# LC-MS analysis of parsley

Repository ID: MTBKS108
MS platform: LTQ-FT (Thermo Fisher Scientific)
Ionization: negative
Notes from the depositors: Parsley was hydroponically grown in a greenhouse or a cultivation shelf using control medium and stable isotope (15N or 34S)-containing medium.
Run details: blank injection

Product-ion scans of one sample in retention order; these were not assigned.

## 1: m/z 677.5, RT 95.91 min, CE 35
243.3 (103), 439.2 (136), 511.1 (127), 551.5 (99), 561.5 (88), 575.5 (113), 593.0 (181), 595.6 (134), 604.2 (79), 605.4 (111), 612.9 (460), 615.6 (356), 623.5 (224), 633.7 (581), 634.8 (136), 641.7 (614), 643.6 (289), 649.5 (107), 657.1 (266), 658.7 (81), 659.7 (999), 660.6 (151)

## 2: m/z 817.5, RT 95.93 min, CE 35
537.3 (999), 538.3 (183), 561.2 (467), 562.3 (72), 579.4 (21), 754.8 (28), 773.8 (36), 796.5 (30), 799.4 (90)

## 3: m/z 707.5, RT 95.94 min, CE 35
275.2 (32), 277.3 (692), 279.3 (999), 429.2 (32), 445.3 (84), 447.5 (94), 479.4 (26), 575.6 (62), 589.6 (30), 642.1 (30), 645.4 (42), 646.8 (51), 653.4 (51), 661.0 (51), 661.6 (51), 662.8 (74), 663.7 (67), 671.4 (66), 679.4 (49), 688.5 (95), 689.1 (100), 689.8 (144)

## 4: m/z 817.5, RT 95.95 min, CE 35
256.2 (47), 280.4 (63), 537.4 (820), 538.3 (999), 539.1 (90), 546.3 (45), 548.6 (118), 561.4 (535), 562.3 (768), 564.3 (44), 580.3 (73), 657.8 (43), 690.6 (41), 692.1 (46), 713.1 (63), 772.6 (141), 773.7 (137), 774.5 (72), 782.1 (82), 799.5 (153), 800.4 (225), 813.9 (55)

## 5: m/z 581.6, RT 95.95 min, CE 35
281.1 (130), 439.5 (55), 465.6 (86), 467.3 (57), 477.5 (71), 483.5 (63), 489.8 (77), 491.4 (52), 512.0 (55), 513.1 (96), 519.6 (88), 521.2 (188), 523.3 (126), 535.2 (125), 535.9 (82), 537.0 (133), 537.7 (90), 545.1 (91), 547.6 (67), 551.5 (101), 563.4 (999), 564.2 (160)

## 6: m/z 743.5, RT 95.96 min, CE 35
256.4 (122), 277.1 (152), 278.4 (90), 279.3 (184), 280.3 (75), 281.4 (41), 413.0 (193), 414.3 (166), 415.5 (65), 489.3 (55), 506.6 (77), 507.4 (201), 508.4 (740), 509.4 (601), 529.3 (42), 671.1 (80), 680.9 (999), 699.5 (54), 701.3 (127), 711.3 (68), 725.0 (86), 727.5 (208)

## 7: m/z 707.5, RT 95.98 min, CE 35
247.0 (21), 277.3 (505), 279.3 (999), 369.5 (23), 445.4 (77), 447.1 (119), 459.7 (26), 489.7 (22), 521.9 (23), 575.4 (29), 621.7 (21), 643.0 (47), 645.3 (42), 649.5 (39), 663.4 (78), 667.0 (23), 671.4 (32), 687.0 (32), 688.7 (111), 689.6 (101)

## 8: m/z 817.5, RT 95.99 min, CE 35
279.4 (20), 537.4 (999), 538.3 (116), 561.3 (438), 562.4 (78), 749.2 (30), 773.6 (31), 799.0 (67), 799.6 (25), 817.4 (33)

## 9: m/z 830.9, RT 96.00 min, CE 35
255.2 (376), 481.1 (425), 488.1 (320), 490.7 (392), 498.6 (389), 547.6 (918), 550.2 (248), 553.6 (517), 560.2 (448), 577.2 (999), 631.2 (303), 683.0 (297), 762.0 (479), 765.3 (278), 770.0 (363), 770.6 (649), 772.5 (426), 776.9 (285), 784.1 (313), 792.6 (344), 811.2 (333), 831.1 (493)

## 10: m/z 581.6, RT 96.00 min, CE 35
281.0 (51), 305.2 (59), 331.1 (88), 380.9 (52), 411.4 (84), 430.9 (60), 453.2 (59), 475.4 (57), 481.5 (68), 500.5 (91), 513.0 (210), 519.6 (136), 520.9 (107), 521.6 (63), 523.2 (91), 527.4 (66), 535.5 (70), 537.3 (150), 538.3 (67), 547.6 (80), 563.4 (999), 564.2 (235)

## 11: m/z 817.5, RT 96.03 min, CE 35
537.3 (999), 538.5 (158), 561.4 (560), 562.4 (94), 579.2 (27), 580.4 (22), 679.7 (20), 749.5 (30), 771.2 (38), 798.6 (32), 799.4 (54), 817.1 (28)

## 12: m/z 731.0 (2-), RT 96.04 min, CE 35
255.4 (828), 281.0 (476), 293.3 (489), 325.4 (999), 330.9 (563), 381.0 (283), 423.3 (414), 431.1 (205), 468.8 (165), 518.5 (202), 531.0 (556), 551.2 (284), 591.0 (156), 617.9 (203), 632.0 (156), 644.7 (184), 671.9 (220), 684.2 (284), 687.6 (373), 712.6 (762), 713.4 (568), 728.4 (148)

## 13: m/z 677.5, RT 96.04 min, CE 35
211.3 (103), 255.4 (132), 325.4 (118), 401.1 (85), 437.1 (66), 447.4 (73), 509.6 (74), 591.6 (114), 593.0 (170), 613.2 (230), 615.7 (79), 617.6 (228), 621.2 (98), 628.9 (95), 631.1 (99), 632.7 (141), 633.7 (396), 641.4 (138), 657.2 (195), 659.4 (999), 660.0 (310), 667.4 (79)

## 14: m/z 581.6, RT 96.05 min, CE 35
281.1 (106), 381.1 (254), 407.6 (87), 429.3 (78), 439.5 (161), 479.6 (75), 483.6 (92), 489.7 (95), 491.4 (111), 513.1 (104), 519.5 (193), 521.3 (303), 523.3 (357), 527.4 (81), 537.3 (261), 539.2 (75), 547.6 (130), 561.2 (123), 563.0 (266), 563.6 (999), 564.4 (419), 581.3 (121)

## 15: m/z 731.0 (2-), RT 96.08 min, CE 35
255.4 (676), 269.1 (203), 281.0 (842), 293.3 (490), 307.2 (218), 325.2 (886), 331.1 (312), 381.0 (266), 431.2 (525), 499.3 (231), 503.2 (155), 531.0 (299), 642.9 (212), 643.7 (157), 670.9 (283), 684.7 (358), 694.8 (240), 712.5 (165), 713.7 (999), 714.6 (181), 715.6 (189), 730.6 (308)

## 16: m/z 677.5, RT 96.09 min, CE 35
261.4 (60), 339.6 (134), 341.5 (57), 349.5 (82), 393.1 (90), 574.0 (69), 579.5 (80), 591.6 (79), 593.1 (76), 612.8 (133), 615.4 (125), 617.3 (193), 623.5 (131), 630.9 (151), 631.9 (74), 633.6 (444), 641.4 (151), 642.5 (160), 657.0 (63), 659.5 (999), 660.4 (59), 667.6 (111)

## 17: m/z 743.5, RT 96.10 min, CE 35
255.1 (100), 277.3 (145), 278.4 (82), 279.2 (130), 280.3 (175), 293.1 (60), 412.3 (139), 413.3 (165), 414.4 (157), 488.6 (55), 507.5 (378), 508.5 (686), 509.4 (434), 615.3 (51), 677.0 (88), 681.1 (999), 685.3 (80), 687.3 (68), 699.1 (75), 699.8 (88), 701.8 (68), 727.8 (248)

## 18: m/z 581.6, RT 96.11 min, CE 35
281.1 (127), 319.0 (110), 331.0 (266), 380.9 (121), 393.4 (115), 397.4 (109), 409.3 (127), 467.2 (120), 469.6 (105), 477.4 (280), 481.4 (120), 491.7 (126), 512.8 (120), 519.5 (237), 521.2 (252), 523.5 (147), 534.9 (253), 535.6 (180), 537.3 (560), 545.4 (157), 553.1 (154), 563.5 (999)

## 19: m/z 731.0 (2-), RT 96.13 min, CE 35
255.3 (788), 269.1 (229), 281.1 (686), 293.2 (846), 325.2 (999), 331.1 (270), 369.1 (202), 381.3 (272), 400.9 (162), 423.4 (136), 431.2 (355), 507.3 (156), 531.0 (253), 581.0 (187), 663.1 (145), 670.0 (142), 685.1 (360), 694.7 (235), 712.3 (634), 713.6 (407), 731.2 (227), 1291.5 (145)

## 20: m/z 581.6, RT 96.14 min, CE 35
280.9 (50), 331.0 (87), 381.3 (58), 413.3 (66), 451.4 (63), 455.3 (70), 491.5 (89), 504.1 (58), 507.6 (57), 509.4 (60), 513.8 (55), 518.0 (51), 519.6 (178), 521.3 (185), 523.3 (176), 535.3 (100), 537.2 (221), 538.0 (78), 547.4 (104), 562.9 (158), 563.6 (999), 564.7 (53)

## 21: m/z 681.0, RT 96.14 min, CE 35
281.1 (290), 331.1 (241), 381.0 (169), 401.6 (122), 577.5 (169), 593.3 (194), 604.7 (136), 609.0 (108), 611.9 (109), 618.5 (267), 621.0 (156), 625.8 (131), 634.0 (159), 634.7 (149), 635.5 (116), 636.6 (177), 637.5 (109), 640.9 (165), 642.0 (113), 661.1 (364), 662.6 (999), 663.7 (542)

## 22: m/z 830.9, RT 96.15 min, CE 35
240.8 (364), 269.3 (485), 280.9 (842), 281.8 (414), 331.0 (758), 381.1 (629), 468.9 (462), 548.2 (658), 553.4 (999), 577.4 (690), 660.4 (559), 700.1 (386), 717.5 (825), 729.4 (365), 776.8 (667), 784.5 (477), 786.6 (537), 787.9 (674), 794.1 (531), 811.5 (656), 812.4 (671), 813.5 (763)

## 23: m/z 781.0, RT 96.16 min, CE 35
280.8 (101), 331.1 (64), 371.4 (49), 381.0 (48), 434.5 (34), 476.2 (47), 481.2 (38), 495.6 (88), 537.8 (64), 551.0 (33), 581.3 (51), 615.4 (55), 712.3 (76), 713.4 (53), 720.9 (49), 734.6 (71), 736.5 (71), 737.3 (35), 747.0 (67), 750.9 (78), 762.4 (999), 763.7 (130)

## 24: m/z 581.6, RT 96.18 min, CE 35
281.1 (101), 319.1 (87), 331.1 (117), 381.1 (161), 407.2 (142), 503.6 (97), 509.4 (70), 513.2 (157), 518.6 (76), 519.5 (277), 521.4 (133), 523.0 (239), 523.7 (189), 527.4 (83), 535.5 (167), 537.4 (328), 538.6 (119), 543.0 (68), 545.3 (102), 561.0 (99), 563.4 (999), 564.3 (126)

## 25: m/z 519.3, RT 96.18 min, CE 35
265.0 (119), 266.1 (26), 463.4 (27), 465.5 (20), 475.4 (360), 476.5 (100), 501.4 (999), 502.4 (380), 503.4 (329), 504.5 (101)

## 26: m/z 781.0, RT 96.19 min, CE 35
268.9 (51), 331.1 (64), 377.5 (48), 431.0 (53), 481.0 (43), 507.6 (40), 531.2 (51), 550.3 (44), 693.5 (40), 712.1 (73), 713.2 (36), 720.0 (111), 721.5 (46), 722.8 (54), 734.6 (58), 736.4 (220), 739.0 (96), 741.2 (87), 744.2 (52), 761.1 (106), 762.5 (999), 763.3 (110)

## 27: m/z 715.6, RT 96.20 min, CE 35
461.3 (423), 669.6 (32), 697.5 (113), 699.6 (999)

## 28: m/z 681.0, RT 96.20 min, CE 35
279.5 (152), 280.9 (160), 331.2 (124), 382.0 (116), 407.4 (155), 423.5 (330), 431.2 (227), 481.0 (264), 524.8 (149), 553.7 (169), 592.9 (280), 600.7 (254), 620.8 (409), 621.6 (256), 635.8 (185), 637.4 (145), 641.1 (159), 660.9 (225), 661.9 (221), 662.6 (999), 663.3 (557), 663.9 (174)

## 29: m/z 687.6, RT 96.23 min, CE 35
405.0 (20), 619.9 (22), 641.6 (999), 643.5 (46), 667.0 (21), 671.3 (42)

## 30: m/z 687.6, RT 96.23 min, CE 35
369.3 (22), 396.1 (22), 462.5 (24), 538.9 (37), 589.4 (34), 627.3 (25), 628.5 (32), 642.6 (999), 652.5 (27), 669.1 (30), 670.4 (101), 672.4 (24)

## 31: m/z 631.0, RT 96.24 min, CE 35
281.0 (655), 319.0 (214), 327.6 (141), 331.1 (247), 359.6 (174), 371.3 (137), 381.0 (449), 395.7 (132), 531.9 (160), 542.6 (244), 543.2 (297), 555.4 (304), 563.3 (288), 568.4 (234), 569.3 (185), 576.4 (424), 584.7 (148), 591.1 (220), 600.6 (194), 603.0 (147), 612.2 (898), 613.0 (999)

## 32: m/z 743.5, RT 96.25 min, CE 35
254.3 (102), 255.4 (238), 256.5 (65), 278.2 (113), 279.3 (197), 280.3 (79), 339.5 (67), 412.1 (63), 413.3 (211), 414.4 (195), 415.4 (139), 467.4 (80), 507.2 (722), 508.3 (760), 509.4 (684), 648.0 (59), 681.0 (999), 699.2 (125), 701.8 (162), 708.9 (60), 724.9 (223), 727.0 (136)

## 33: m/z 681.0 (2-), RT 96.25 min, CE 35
219.0 (180), 255.2 (352), 281.2 (433), 331.1 (355), 359.7 (237), 411.7 (166), 423.7 (159), 475.5 (131), 575.6 (147), 592.7 (199), 601.0 (143), 607.0 (186), 619.6 (134), 621.6 (332), 624.8 (190), 635.3 (420), 637.4 (143), 651.8 (273), 661.2 (405), 662.4 (999), 663.1 (402), 663.9 (334)

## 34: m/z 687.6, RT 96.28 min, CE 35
333.1 (23), 353.6 (22), 387.5 (24), 459.2 (25), 505.6 (25), 628.8 (22), 641.7 (999), 643.2 (25), 655.4 (25), 666.8 (32), 668.3 (27), 669.2 (77), 671.1 (32)

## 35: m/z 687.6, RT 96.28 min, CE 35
524.4 (21), 537.1 (22), 581.3 (29), 626.0 (21), 627.5 (22), 642.0 (84), 642.6 (999), 644.5 (32), 646.0 (80), 669.0 (22), 670.1 (77), 673.2 (32)

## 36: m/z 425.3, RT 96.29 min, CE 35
297.5 (20), 337.5 (25), 339.2 (30), 345.5 (25), 351.3 (21), 363.4 (527), 365.4 (25), 367.3 (37), 379.4 (189), 380.8 (38), 381.5 (184), 389.5 (215), 405.2 (54), 407.3 (999)

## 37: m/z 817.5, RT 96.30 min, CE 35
261.1 (62), 537.3 (999), 538.3 (767), 539.3 (88), 555.5 (38), 556.5 (46), 561.3 (562), 562.3 (550), 563.5 (184), 565.6 (105), 604.4 (83), 618.1 (56), 664.1 (46), 713.7 (38), 731.7 (78), 750.2 (56), 772.4 (107), 791.3 (56), 799.0 (155), 800.2 (144), 804.5 (61), 817.7 (43)

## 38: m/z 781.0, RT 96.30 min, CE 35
293.2 (48), 331.3 (36), 494.3 (45), 542.5 (48), 543.3 (37), 550.5 (56), 630.9 (126), 676.4 (45), 694.8 (46), 708.4 (37), 709.5 (89), 720.6 (42), 722.5 (71), 734.8 (162), 736.5 (258), 737.6 (168), 742.4 (49), 744.2 (94), 745.4 (49), 753.6 (75), 762.6 (999), 763.8 (38)

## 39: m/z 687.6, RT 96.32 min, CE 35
433.7 (33), 641.7 (999), 651.4 (42), 667.0 (24), 669.2 (52), 670.0 (59), 671.9 (65)

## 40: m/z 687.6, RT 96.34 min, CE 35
340.5 (21), 560.5 (21), 568.6 (38), 628.2 (23), 630.5 (36), 642.0 (207), 642.7 (999), 644.4 (30), 645.1 (25), 652.3 (42), 670.3 (149), 671.1 (23)

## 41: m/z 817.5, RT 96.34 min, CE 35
256.4 (65), 279.4 (57), 294.4 (53), 537.3 (830), 538.4 (999), 539.3 (86), 555.7 (51), 556.4 (101), 561.3 (239), 562.4 (579), 563.5 (42), 577.5 (90), 580.4 (47), 719.4 (83), 729.9 (85), 756.0 (42), 758.4 (83), 759.6 (87), 772.2 (297), 799.2 (79), 800.1 (134), 801.2 (46)

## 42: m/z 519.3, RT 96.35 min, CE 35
265.2 (135), 463.3 (52), 465.4 (44), 472.9 (29), 475.4 (296), 476.3 (94), 477.3 (43), 479.1 (22), 499.0 (29), 499.9 (27), 501.4 (999), 502.5 (457), 503.4 (378), 504.4 (176)

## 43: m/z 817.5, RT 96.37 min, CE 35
367.5 (25), 537.5 (999), 538.4 (140), 555.5 (60), 561.3 (552), 562.3 (124), 577.6 (22), 579.4 (33), 754.5 (22), 755.9 (21), 757.8 (33), 781.4 (22), 798.9 (26), 799.7 (34)

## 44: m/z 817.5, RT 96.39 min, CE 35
537.3 (999), 538.4 (581), 539.2 (173), 550.3 (34), 555.8 (48), 561.4 (555), 562.4 (561), 563.3 (68), 643.4 (37), 649.7 (62), 688.1 (49), 695.0 (43), 744.5 (62), 756.1 (61), 772.0 (128), 773.2 (107), 773.9 (62), 790.4 (126), 797.8 (62), 799.1 (142), 799.9 (32), 801.2 (72)

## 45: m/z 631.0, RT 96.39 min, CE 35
281.0 (172), 319.2 (310), 331.1 (168), 369.0 (182), 381.1 (367), 481.1 (200), 513.6 (220), 521.0 (315), 545.0 (236), 562.1 (176), 569.4 (293), 577.4 (410), 584.2 (437), 587.7 (438), 595.4 (747), 597.4 (194), 601.7 (300), 602.8 (179), 610.9 (460), 612.5 (999), 613.5 (777), 614.4 (202)

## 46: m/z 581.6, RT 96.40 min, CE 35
281.1 (142), 337.5 (51), 381.2 (102), 397.5 (72), 433.6 (50), 441.1 (48), 477.5 (145), 483.5 (57), 493.3 (62), 495.6 (55), 513.1 (55), 519.5 (125), 521.5 (162), 523.4 (114), 535.3 (111), 537.4 (140), 545.2 (134), 545.8 (64), 553.4 (57), 561.1 (61), 563.4 (999), 564.4 (203)

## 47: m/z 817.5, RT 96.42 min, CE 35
243.2 (23), 503.6 (26), 537.3 (999), 538.3 (153), 555.4 (28), 561.3 (534), 562.3 (44), 754.7 (21), 772.9 (20), 773.6 (41), 799.3 (80)

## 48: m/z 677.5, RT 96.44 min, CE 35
325.3 (88), 425.1 (98), 439.1 (94), 440.7 (118), 477.7 (85), 483.6 (171), 493.7 (97), 519.7 (128), 529.0 (126), 597.1 (101), 609.2 (147), 614.9 (148), 615.7 (217), 617.6 (256), 619.2 (83), 631.8 (106), 633.4 (331), 634.2 (91), 641.1 (154), 650.0 (87), 659.1 (521), 659.7 (999)

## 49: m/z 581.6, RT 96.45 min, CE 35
281.1 (93), 283.2 (44), 311.2 (61), 325.3 (46), 331.1 (139), 381.2 (53), 483.5 (42), 493.5 (116), 505.6 (46), 513.1 (76), 519.7 (143), 520.6 (92), 521.4 (140), 523.5 (187), 537.4 (295), 539.5 (44), 543.1 (54), 545.6 (131), 547.6 (61), 561.1 (88), 563.4 (999), 564.5 (213)

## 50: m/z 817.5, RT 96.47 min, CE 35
279.5 (21), 537.3 (999), 538.4 (108), 545.3 (20), 555.4 (22), 561.3 (415), 562.5 (68), 651.8 (23), 727.3 (39), 759.3 (39), 760.2 (29), 771.2 (21), 799.5 (64), 801.7 (41)

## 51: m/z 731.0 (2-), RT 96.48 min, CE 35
255.2 (480), 281.1 (291), 293.2 (834), 319.2 (153), 325.3 (999), 331.0 (185), 381.0 (164), 419.2 (198), 423.3 (281), 431.1 (185), 479.2 (170), 492.3 (191), 513.1 (145), 580.4 (173), 589.5 (223), 667.9 (170), 673.2 (195), 684.2 (276), 694.4 (197), 712.6 (965), 713.8 (216), 715.1 (204)

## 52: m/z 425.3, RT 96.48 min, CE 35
335.5 (23), 337.5 (47), 339.5 (24), 351.3 (25), 363.4 (559), 365.3 (54), 367.3 (36), 379.4 (201), 381.3 (263), 389.3 (280), 405.2 (24), 406.4 (37), 407.4 (999), 408.6 (22)

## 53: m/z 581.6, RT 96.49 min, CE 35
281.0 (126), 319.1 (101), 351.4 (55), 381.1 (57), 461.4 (81), 477.4 (142), 497.0 (62), 512.9 (120), 519.4 (62), 520.6 (96), 521.3 (119), 523.4 (264), 527.5 (95), 535.5 (292), 537.2 (226), 538.2 (114), 545.2 (110), 547.6 (78), 563.5 (999), 564.4 (102), 565.6 (111), 581.5 (79)

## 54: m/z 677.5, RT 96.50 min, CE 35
441.4 (195), 478.8 (97), 487.1 (81), 533.3 (92), 597.5 (101), 603.6 (80), 609.5 (120), 613.2 (201), 614.6 (80), 615.8 (264), 616.6 (102), 617.6 (120), 619.4 (227), 626.6 (106), 627.8 (80), 631.3 (312), 633.6 (828), 635.7 (91), 641.4 (545), 658.8 (354), 659.7 (999), 660.6 (134)

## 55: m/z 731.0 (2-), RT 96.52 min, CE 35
219.0 (287), 233.3 (142), 255.2 (236), 281.1 (490), 293.2 (263), 325.4 (999), 331.0 (183), 369.1 (156), 381.0 (395), 387.3 (152), 479.6 (136), 579.3 (145), 595.8 (146), 661.8 (141), 684.6 (209), 687.9 (147), 694.3 (147), 711.0 (142), 712.4 (911), 713.4 (522), 715.9 (384), 725.4 (169)

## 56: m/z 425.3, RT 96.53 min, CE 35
281.1 (25), 339.4 (28), 363.4 (500), 367.4 (20), 379.3 (205), 380.2 (26), 381.4 (185), 389.4 (189), 405.0 (32), 407.3 (999), 408.2 (24)

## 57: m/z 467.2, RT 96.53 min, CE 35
405.5 (27), 409.5 (26), 423.3 (58), 449.3 (999), 450.3 (230), 451.3 (23)

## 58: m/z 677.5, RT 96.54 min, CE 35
439.4 (112), 441.1 (104), 529.3 (94), 545.6 (85), 552.9 (101), 557.6 (77), 560.4 (90), 573.3 (128), 603.7 (152), 615.7 (274), 617.4 (78), 626.0 (87), 630.9 (195), 631.6 (132), 633.5 (712), 635.4 (133), 639.0 (117), 641.4 (368), 649.6 (103), 657.1 (159), 658.8 (546), 659.7 (999)

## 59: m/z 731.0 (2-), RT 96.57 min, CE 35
241.5 (215), 255.3 (557), 275.3 (367), 281.1 (512), 293.2 (528), 325.3 (938), 331.0 (532), 381.0 (578), 469.1 (290), 475.6 (208), 481.0 (266), 523.6 (206), 526.0 (307), 531.0 (273), 643.4 (271), 692.0 (229), 694.3 (382), 712.5 (441), 713.3 (999), 714.5 (202), 715.6 (260), 733.0 (307)

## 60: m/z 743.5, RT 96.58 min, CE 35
253.9 (49), 256.3 (91), 277.5 (44), 279.3 (57), 280.2 (63), 281.4 (50), 411.4 (41), 412.5 (59), 414.5 (156), 415.4 (63), 507.4 (363), 508.4 (536), 509.4 (406), 573.2 (42), 660.8 (62), 681.0 (999), 687.0 (41), 698.7 (66), 699.4 (88), 711.5 (59), 725.3 (50), 727.3 (102)
